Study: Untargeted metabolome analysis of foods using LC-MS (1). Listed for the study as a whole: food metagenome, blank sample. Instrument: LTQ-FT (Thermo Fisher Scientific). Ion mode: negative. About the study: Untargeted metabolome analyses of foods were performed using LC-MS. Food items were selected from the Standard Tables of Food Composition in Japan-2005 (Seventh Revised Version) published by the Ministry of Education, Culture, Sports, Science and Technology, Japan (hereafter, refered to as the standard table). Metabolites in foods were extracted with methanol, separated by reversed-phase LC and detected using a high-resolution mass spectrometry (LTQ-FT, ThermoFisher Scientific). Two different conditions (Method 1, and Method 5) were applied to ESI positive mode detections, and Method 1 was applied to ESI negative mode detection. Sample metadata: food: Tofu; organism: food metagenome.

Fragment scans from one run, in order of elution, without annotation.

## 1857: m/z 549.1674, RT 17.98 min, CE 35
503.2410 100

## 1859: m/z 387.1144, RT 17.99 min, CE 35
292.1555 3
342.0410 100

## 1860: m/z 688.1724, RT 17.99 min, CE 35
346.1090 100

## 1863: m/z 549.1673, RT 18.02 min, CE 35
503.2858 100

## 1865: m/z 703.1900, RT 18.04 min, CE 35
341.1185 3
443.0970 3
502.9838 3
665.2571 100
666.2460 62
667.3835 25

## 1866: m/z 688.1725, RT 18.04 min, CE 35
346.1205 100

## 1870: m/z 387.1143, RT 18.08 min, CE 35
341.3087 13
342.1255 100

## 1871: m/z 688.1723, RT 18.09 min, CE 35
346.1532 100
526.3712 4

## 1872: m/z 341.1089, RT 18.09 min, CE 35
100.9128 5
101.8971 3
112.9925 30
114.0001 18
119.0565 34
119.9478 10
130.9107 6
132.0300 10
143.0201 21
143.9359 12
149.0441 4
149.9256 2
161.0298 17
161.9830 18
173.9101 3
178.9780 100
179.9917 69
280.7566 6
296.0903 3
297.8280 2

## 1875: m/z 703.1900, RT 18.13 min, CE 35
341.1749 2
383.1705 3
443.2068 3
503.1532 5
504.1501 2
540.2339 3
541.2339 4
665.2588 100
666.2887 72
667.3873 26

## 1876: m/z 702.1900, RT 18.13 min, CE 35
340.8958 2
443.0258 2
503.0342 2
539.2065 3
665.2508 100
666.2840 33

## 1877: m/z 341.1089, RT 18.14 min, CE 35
100.9548 17
101.9468 10
112.9640 17
114.0479 12
119.0051 18
120.0322 8
131.1331 5
131.9656 6
143.0380 21
143.9821 12
148.9761 3
161.0260 12
162.0094 10
178.9568 100
180.0244 66
213.1550 3
221.1243 3
306.0596 2
324.2110 7
